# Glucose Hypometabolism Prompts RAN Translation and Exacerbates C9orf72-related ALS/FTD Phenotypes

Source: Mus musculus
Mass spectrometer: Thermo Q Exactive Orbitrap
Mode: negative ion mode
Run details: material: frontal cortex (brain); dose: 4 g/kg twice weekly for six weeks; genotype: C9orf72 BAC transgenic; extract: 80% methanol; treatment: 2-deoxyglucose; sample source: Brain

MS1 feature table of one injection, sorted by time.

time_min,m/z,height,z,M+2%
10.71,278.051,2.8e5,-,-
10.71,296.052,1.6e5,-,-
10.71,361.045,1.6e5,-,-
10.71,394.112,1.4e5,-,-
10.71,465.991,5.1e4,-,-
10.71,295.078,4.5e4,-,-
10.71,523.154,4.3e4,-,-
10.71,158.127,3.7e4,-,-
10.71,169.062,3.1e4,-,-
10.73,429.104,4.0e5,1,-
10.73,190.051,1.1e5,-,-
10.73,364.985,7.5e4,-,-
10.73,201.025,7.1e4,-,-
10.73,341.109,5.7e4,-,-
10.73,99.020,3.8e4,-,-
10.73,112.015,3.4e4,-,-
10.75,356.103,6.5e4,-,-
10.75,556.165,5.7e4,-,-
10.75,147.020,5.5e4,-,-
10.75,179.045,3.8e4,-,-
10.77,215.033,2.3e5,-,-
10.77,451.086,1.3e5,-,-
10.77,217.030,9.3e4,-,-
10.77,101.061,8.2e4,-,-
10.77,232.925,7.5e4,-,-
10.77,104.031,6.1e4,-,-
10.77,215.046,5.8e4,-,-
10.77,108.045,5.1e4,-,-
10.77,148.061,4.7e4,-,-
10.79,272.007,2.7e5,-,-
10.79,286.912,2.6e5,-,-
10.79,275.054,1.5e5,-,-
10.79,181.966,1.1e5,-,-
10.79,321.130,1.0e5,-,-
10.79,239.016,7.9e4,-,-
10.79,239.899,7.2e4,-,-
10.79,274.004,7.1e4,-,-
10.79,292.085,6.5e4,-,-
10.79,277.051,5.6e4,-,-
10.79,215.994,5.0e4,-,-
10.79,298.069,4.4e4,-,-
10.79,344.075,4.4e4,-,-
10.79,318.022,4.3e4,-,-
10.79,327.019,3.6e4,-,-
10.79,200.056,2.8e4,-,-
10.81,209.934,3.7e5,1,48
10.81,226.987,3.4e5,-,-
10.81,278.000,3.2e5,-,-
10.81,181.038,1.2e5,-,-
10.81,288.909,1.1e5,-,-
10.81,193.024,1.1e5,-,-
10.81,212.928,1.0e5,-,-
10.81,332.059,7.7e4,-,-
10.81,142.009,7.4e4,-,-
10.81,285.986,6.7e4,-,-
10.81,389.144,6.4e4,-,-
10.81,180.991,6.0e4,-,-
10.81,346.991,5.1e4,-,-
10.81,248.054,5.0e4,-,-
10.81,375.070,5.0e4,-,-
10.81,155.071,4.3e4,-,-
10.81,257.054,4.1e4,-,-
10.81,160.842,3.9e4,-,-
10.81,138.056,3.3e4,-,-
10.83,314.881,3.8e5,-,-
10.83,210.065,3.4e5,-,-
10.83,132.954,3.2e5,-,-
10.83,275.092,3.0e5,-,-
10.83,140.012,2.7e5,-,-
10.83,244.023,2.2e5,-,-
10.83,310.882,2.2e5,-,-
10.83,72.009,2.0e5,-,-
10.83,313.880,2.0e5,-,-
10.83,311.883,1.9e5,-,-
10.83,212.062,1.5e5,-,-
10.83,83.014,1.5e5,-,-
10.83,217.063,1.5e5,-,-
10.83,250.093,1.5e5,-,-
10.83,479.237,1.4e5,-,-
10.83,539.138,1.4e5,-,-
10.83,240.112,1.1e5,-,-
10.83,192.958,1.1e5,-,-
10.83,161.994,9.6e4,-,-
10.83,246.020,8.9e4,-,-
10.83,176.826,8.8e4,-,-
10.83,330.919,7.7e4,-,-
10.83,269.014,7.1e4,-,-
10.83,223.997,6.7e4,-,-
10.83,299.103,6.4e4,-,-
10.83,183.035,6.3e4,-,-
10.83,315.877,6.0e4,-,-
10.83,237.902,5.9e4,-,-
10.83,139.007,5.5e4,-,-
10.83,158.910,5.3e4,-,-
10.83,341.050,4.7e4,-,-
10.83,131.957,4.5e4,-,-
10.83,278.069,4.5e4,-,-
10.85,312.885,3.4e5,-,-
10.85,71.014,3.3e5,-,-
10.85,94.925,1.8e5,-,-
10.85,307.114,1.4e5,-,-
10.85,228.981,1.4e5,-,-
10.85,246.057,1.3e5,-,-
10.85,316.878,1.3e5,-,-
10.85,214.997,1.3e5,-,-
10.85,152.996,9.8e4,-,-
10.85,297.073,9.0e4,-,-
10.85,105.032,8.3e4,-,-
10.85,72.993,8.1e4,-,-
10.85,130.015,7.9e4,-,-
10.85,329.015,7.6e4,-,-
10.85,247.004,7.3e4,-,-
10.85,197.808,7.1e4,-,-
10.85,229.084,6.3e4,-,-
10.85,172.025,5.6e4,-,-
10.85,304.048,5.5e4,-,-
10.85,451.122,5.4e4,-,-
10.85,228.903,4.9e4,-,-
10.85,189.077,4.8e4,-,-
10.85,320.072,4.6e4,-,-
10.85,242.007,4.4e4,-,-
10.85,203.056,4.3e4,-,-
10.85,115.015,4.0e4,-,-
10.85,127.076,3.5e4,-,-
10.87,92.928,2.9e5,-,-
10.87,146.046,2.4e5,-,-
10.87,169.834,2.4e5,-,-
10.87,167.837,2.2e5,-,-
10.87,259.093,2.0e5,-,-
10.87,163.025,1.8e5,-,-
10.87,245.007,1.8e5,-,-
10.87,171.831,1.2e5,-,-
10.87,176.056,8.8e4,-,-
10.87,210.034,8.7e4,-,-
10.87,208.002,8.5e4,-,-
10.87,103.004,8.1e4,-,-
10.87,320.092,7.4e4,-,-
10.87,88.988,6.9e4,-,-
10.87,138.860,6.1e4,-,-
10.87,108.902,5.9e4,-,-
10.87,130.998,5.3e4,-,-
10.87,126.905,4.9e4,-,-
10.87,194.955,4.3e4,-,-
10.87,183.006,4.0e4,-,-
10.87,155.035,3.9e4,-,-
10.87,184.986,3.7e4,-,-
10.87,123.045,3.4e4,-,-
10.89,134.895,3.8e5,-,-
10.89,136.863,3.5e5,-,-
10.89,294.993,3.0e5,-,-
10.89,390.981,1.6e5,-,-
10.89,226.908,1.6e5,-,-
10.89,586.178,1.5e5,1,-
10.89,561.111,1.3e5,-,-
10.89,313.004,1.3e5,-,-
10.89,378.104,1.3e5,-,-
10.89,136.892,1.2e5,-,-
10.89,243.027,7.2e4,-,-
10.89,118.023,6.8e4,-,-
10.89,118.969,6.3e4,-,-
10.89,195.811,5.5e4,-,-
10.89,135.895,5.0e4,-,-
10.89,216.993,4.8e4,-,-
10.89,389.985,4.2e4,-,-
10.89,159.030,4.1e4,-,-
10.89,116.983,3.9e4,-,-
10.89,119.039,3.4e4,-,-
10.91,94.990,3.7e5,-,-
10.91,471.070,1.8e5,-,-
10.91,502.010,1.2e5,-,-
10.91,125.001,7.3e4,-,-
10.91,520.021,6.0e4,-,-
10.91,154.993,3.7e4,-,-
10.93,116.972,1.8e5,-,-
10.93,204.033,1.7e5,-,-
10.93,715.100,7.7e4,-,-
10.93,444.033,5.6e4,-,-
10.93,151.026,4.2e4,-,-
10.93,419.989,3.4e4,-,-
10.95,404.014,3.3e5,1,34
10.95,229.002,3.2e5,-,-
10.95,382.033,2.8e5,1,36
10.95,384.061,2.0e5,-,-
10.95,207.014,1.1e5,-,-
10.95,587.080,6.0e4,-,-
10.95,78.958,5.1e4,-,-
10.97,536.067,4.1e5,1,-
10.97,401.057,3.0e5,-,-
10.97,381.031,2.9e5,-,-
10.97,305.045,2.8e5,-,-
10.97,286.060,1.8e5,-,-
10.97,876.185,1.8e5,1,-
10.97,556.093,1.6e5,-,-
10.97,565.098,1.3e5,-,-
10.97,86.516,1.2e5,-,-
10.97,401.101,1.0e5,-,-
10.97,520.072,9.4e4,-,-
10.97,509.114,9.2e4,-,-
10.97,360.087,7.7e4,-,-
10.97,127.004,7.3e4,-,-
10.97,77.016,7.0e4,-,-
10.97,418.088,5.7e4,-,-
10.97,172.001,5.4e4,-,-
10.97,78.958,5.4e4,-,-
10.97,753.085,4.8e4,-,-
10.97,567.095,4.7e4,-,-
10.97,537.099,4.5e4,-,-
10.97,748.164,4.4e4,-,-
10.97,281.015,4.2e4,-,-
10.97,321.046,4.1e4,-,-
10.97,215.056,3.5e4,-,-
10.97,227.201,3.4e4,-,-
10.97,77.015,3.2e4,-,-
10.99,78.959,1.0e5,-,-
10.99,122.985,9.0e4,-,-
10.99,399.041,5.8e4,-,-
10.99,196.054,5.3e4,-,-
10.99,425.981,3.1e4,-,-
11.01,379.015,7.7e4,-,-
11.01,346.231,6.0e4,-,-
11.01,391.021,3.6e4,-,-
11.01,125.043,3.6e4,-,-
11.01,427.979,3.5e4,-,-
11.03,428.058,1.2e5,-,-
11.03,228.064,1.1e5,-,-
11.03,249.055,1.1e5,-,-
11.03,425.146,6.3e4,-,-
11.03,712.187,6.2e4,-,-
11.03,402.060,4.3e4,-,-
11.03,216.099,3.3e4,-,-
11.03,299.025,3.3e4,-,-
11.03,138.031,3.0e4,-,-
11.03,158.127,2.9e4,-,-
11.03,134.025,2.8e4,-,-
11.03,133.052,2.8e4,-,-
11.05,254.933,3.9e5,1,-
11.05,252.935,3.4e5,-,-
11.05,271.960,2.1e5,-,-
11.05,78.919,1.6e5,-,-
11.05,230.114,1.3e5,-,-
11.05,268.930,6.9e4,-,-
11.05,142.917,6.3e4,-,-
11.05,180.813,6.2e4,-,-
11.05,151.061,5.9e4,-,-
11.05,149.024,5.0e4,-,-
11.05,486.056,3.6e4,-,-
11.05,244.059,3.1e4,-,-
11.05,324.083,3.0e4,-,-
11.05,243.077,2.9e4,-,-
11.05,169.062,2.8e4,-,-
11.05,264.055,2.8e4,-,-
11.07,178.815,1.3e5,-,-
11.07,252.884,9.1e4,-,-
11.07,176.817,8.6e4,-,-
11.07,254.882,8.1e4,-,-
11.07,222.765,4.9e4,-,-
11.07,224.763,4.6e4,-,-
11.07,193.014,4.3e4,-,-
11.07,245.078,3.9e4,-,-
11.07,185.118,3.3e4,-,-
11.09,230.067,2.6e5,-,-
11.09,269.962,1.9e5,-,-
11.09,80.917,1.8e5,-,-
11.09,125.900,1.7e5,-,-
11.09,334.126,1.6e5,-,-
11.09,154.028,9.3e4,-,-
11.09,836.206,8.1e4,-,-
11.09,217.083,4.6e4,-,-
11.09,171.077,3.9e4,-,-
11.09,83.025,3.6e4,-,-
11.09,169.050,3.4e4,-,-
11.09,291.028,2.8e4,-,-
11.11,431.091,1.7e5,-,-
11.11,294.029,1.7e5,-,-
11.11,78.919,1.7e5,-,-
11.11,364.036,4.7e4,-,-
11.11,72.574,4.3e4,-,-
11.11,312.937,4.3e4,-,-
11.11,960.222,4.2e4,-,-
11.11,274.948,3.9e4,-,-
11.11,404.054,3.5e4,-,-
11.11,99.045,3.5e4,-,-
11.11,511.124,2.9e4,-,-
11.13,489.142,2.8e5,1,-
11.13,498.104,2.8e5,1,-
11.13,306.091,2.1e5,-,-
11.13,170.833,1.0e5,-,-
11.13,516.114,6.5e4,-,-
11.13,675.122,6.1e4,-,-
11.13,89.027,5.3e4,-,-
11.13,332.045,4.0e4,-,-
11.13,150.002,3.7e4,-,-
11.13,119.039,3.6e4,-,-
11.13,419.135,3.2e4,-,-
11.13,178.051,3.2e4,-,-
11.13,152.071,2.9e4,-,-
11.15,796.226,1.3e5,1,-
11.15,116.934,1.2e5,-,-
11.15,333.049,8.9e4,-,-
11.15,127.004,7.4e4,-,-
11.15,250.145,5.4e4,-,-
11.15,344.032,5.0e4,-,-
11.15,172.830,5.0e4,-,-
11.15,256.236,3.9e4,-,-
11.15,213.026,3.3e4,-,-
11.15,159.103,3.2e4,-,-
11.15,161.035,3.1e4,-,-
11.15,120.012,3.0e4,-,-
11.17,496.088,1.7e5,-,-
11.17,76.521,1.7e5,-,-
11.17,288.066,1.2e5,-,-
11.17,920.244,5.2e4,-,-
11.17,143.046,5.2e4,-,-
11.17,367.989,4.5e4,-,-
11.17,254.078,4.4e4,-,-
11.17,325.077,4.1e4,-,-
11.17,166.054,3.3e4,-,-
11.17,369.986,3.1e4,-,-
11.19,272.089,2.6e5,1,-
11.19,635.142,2.5e5,1,-
11.19,205.035,5.2e4,-,-
11.19,256.991,4.1e4,-,-
11.19,99.020,3.9e4,-,-
11.19,87.045,3.7e4,-,-
11.19,942.227,3.4e4,-,-
11.19,179.045,3.3e4,-,-
11.19,382.135,3.2e4,-,-
11.19,153.056,2.7e4,-,-
11.21,154.051,5.1e4,-,-
11.21,132.982,4.8e4,-,-
11.21,404.044,4.6e4,-,-
11.21,154.087,4.6e4,-,-
11.21,452.134,4.4e4,-,-
11.21,657.124,3.8e4,-,-
11.21,237.124,3.7e4,-,-
11.21,268.086,3.6e4,-,-
11.21,356.060,2.7e4,-,-
11.23,211.001,1.8e5,-,-
11.23,481.100,1.7e5,-,-
11.23,324.094,6.2e4,-,-
11.23,494.109,5.9e4,-,-
11.23,153.019,5.2e4,-,-
11.23,191.039,3.6e4,-,-
11.25,482.109,3.8e5,1,-
11.25,368.065,1.1e5,-,-
11.25,470.061,7.2e4,-,-
11.25,212.999,6.7e4,-,-
11.25,347.025,5.5e4,-,-
11.25,135.050,4.2e4,-,-
11.25,218.006,3.6e4,-,-
11.25,651.114,3.1e4,-,-
11.27,356.976,1.7e5,-,-
11.27,296.942,1.2e5,-,-
11.27,493.109,9.6e4,-,-
11.27,280.103,8.7e4,-,-
11.27,139.015,6.4e4,-,-
11.27,267.072,5.3e4,-,-
11.27,497.092,4.5e4,-,-
11.29,143.108,2.4e5,-,-
11.29,374.053,9.6e4,-,-
11.29,337.089,6.2e4,-,-
11.29,379.069,5.9e4,-,-
11.29,382.063,5.7e4,-,-
11.31,522.088,2.1e5,-,-
11.31,329.112,2.1e5,-,-
11.31,175.041,1.3e5,-,-
11.31,244.014,1.2e5,-,-
11.31,330.979,1.2e5,-,-
11.31,475.111,1.1e5,-,-
11.31,216.013,1.0e5,-,-
11.31,357.027,8.8e4,-,-
11.31,343.091,7.9e4,-,-
11.31,258.061,7.7e4,-,-
11.33,112.004,1.2e5,-,-
11.33,188.056,1.1e5,-,-
11.33,156.912,1.0e5,-,-
11.33,278.002,8.4e4,-,-
11.33,151.051,7.9e4,-,-
11.35,278.998,2.8e5,-,-
11.35,330.064,2.7e5,-,-
11.35,320.062,2.4e5,-,-
11.35,71.014,2.3e5,-,-
11.35,349.041,1.6e5,-,-
11.35,331.055,1.2e5,-,-
11.35,369.056,1.0e5,-,-
11.35,345.063,9.3e4,-,-
11.35,257.028,8.9e4,-,-
11.35,329.068,7.7e4,-,-
11.35,360.034,6.4e4,-,-
11.35,337.063,5.1e4,-,-
11.35,534.122,3.4e4,-,-
11.35,390.048,3.4e4,-,-
11.37,393.013,3.8e5,1,-
11.37,374.041,3.1e5,-,-
11.37,143.035,2.2e5,-,-
11.37,436.023,1.8e5,-,-
11.37,331.046,1.7e5,-,-
11.37,201.021,1.5e5,-,-
11.37,127.003,1.4e5,-,-
11.37,283.264,1.4e5,-,-
